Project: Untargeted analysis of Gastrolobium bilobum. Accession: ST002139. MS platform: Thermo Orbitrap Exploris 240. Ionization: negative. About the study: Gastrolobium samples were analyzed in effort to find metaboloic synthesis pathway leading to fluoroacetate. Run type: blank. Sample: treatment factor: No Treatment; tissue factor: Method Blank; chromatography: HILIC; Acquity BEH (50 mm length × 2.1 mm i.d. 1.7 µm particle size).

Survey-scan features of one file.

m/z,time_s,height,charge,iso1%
237.871,78,3.1e4,-,-
117.019,78,1.8e5,-,-
340.854,78,3.7e4,-,-
290.853,78,3.1e4,-,-
159.887,78,9.3e4,-,-
225.897,78,6.2e4,-,-
209.919,78,4.7e4,-,-
273.892,78,4.5e4,-,-
240.871,78,4.5e4,-,-
160.893,78,3.5e4,-,-
217.866,78,2.7e4,-,-
372.808,78,4.1e4,-,-
153.900,79,1.1e5,-,-
195.895,79,4.7e4,-,-
177.903,79,4.0e4,-,-
192.856,79,3.2e4,-,-
174.926,79,3.0e4,-,-
210.983,79,4.1e4,-,-
169.834,79,3.9e4,-,-
199.887,79,1.9e5,-,-
159.879,79,7.9e4,-,-
334.864,79,5.3e4,-,-
293.176,79,4.8e4,-,-
249.942,79,3.9e4,-,-
199.850,79,6.7e4,-,-
424.797,79,6.0e4,-,-
155.897,79,3.8e4,-,-
359.878,79,3.5e4,-,-
486.766,79,9.3e4,-,-
215.869,79,4.9e4,-,-
180.919,79,3.0e4,-,-
255.822,79,1.2e5,-,-
366.857,79,1.0e5,-,-
259.816,79,5.2e4,-,-
202.929,79,5.1e4,-,-
182.919,79,3.7e4,-,-
205.840,79,3.0e4,-,-
357.880,79,3.0e4,-,-
167.837,79,2.9e4,-,-
177.063,79,1.4e5,-,-
257.819,79,1.2e5,-,-
263.889,79,6.3e4,-,-
210.884,79,4.4e4,-,-
261.892,80,8.4e4,-,-
184.984,80,5.6e4,-,-
162.893,80,4.5e4,-,-
297.869,80,4.2e4,-,-
145.931,80,3.7e4,-,-
175.942,80,2.7e4,-,-
335.862,80,7.0e4,-,-
194.053,80,5.8e4,-,-
277.877,80,4.4e4,-,-
170.884,80,4.1e4,-,-
403.831,80,2.9e4,-,-
138.860,80,1.1e5,-,-
307.856,80,1.0e5,-,-
350.869,80,2.6e4,-,-
194.924,80,8.0e4,-,-
260.916,80,3.5e4,-,-
337.861,80,2.7e4,-,-
162.978,80,3.1e4,-,-
68.996,80,1.1e5,-,-
240.855,80,5.2e4,-,-
340.855,81,3.9e4,-,-
262.976,81,2.9e4,-,-
162.987,81,2.9e4,-,-
366.871,81,2.8e4,-,-
331.933,81,7.8e4,-,-
348.859,81,5.7e4,-,-
290.853,81,3.6e4,-,-
368.857,81,3.0e4,-,-
184.890,81,2.9e4,-,-
190.888,81,6.6e4,-,-
79.018,81,5.3e4,-,-
237.871,81,3.7e4,-,-
169.834,81,3.5e4,-,-
148.939,81,2.7e4,-,-
68.996,81,1.1e5,-,-
281.950,81,6.7e4,-,-
189.869,81,3.7e4,-,-
221.800,81,3.1e4,-,-
403.831,81,2.9e4,-,-
271.921,81,7.4e4,-,-
484.790,81,6.7e4,-,-
390.837,81,6.0e4,-,-
354.843,81,4.3e4,-,-
249.942,81,3.7e4,-,-
338.841,82,5.0e4,-,-
406.847,82,2.9e4,-,-
332.805,82,2.6e4,-,-
318.738,82,3.9e4,-,-
326.830,82,1.1e5,-,-
197.852,82,1.1e5,-,-
346.978,82,4.0e4,-,-
293.176,82,3.5e4,-,-
398.794,82,3.1e4,-,-
180.813,82,5.5e4,-,-
144.977,82,4.0e4,-,-
196.894,82,3.3e4,-,-
187.889,82,4.8e4,-,-
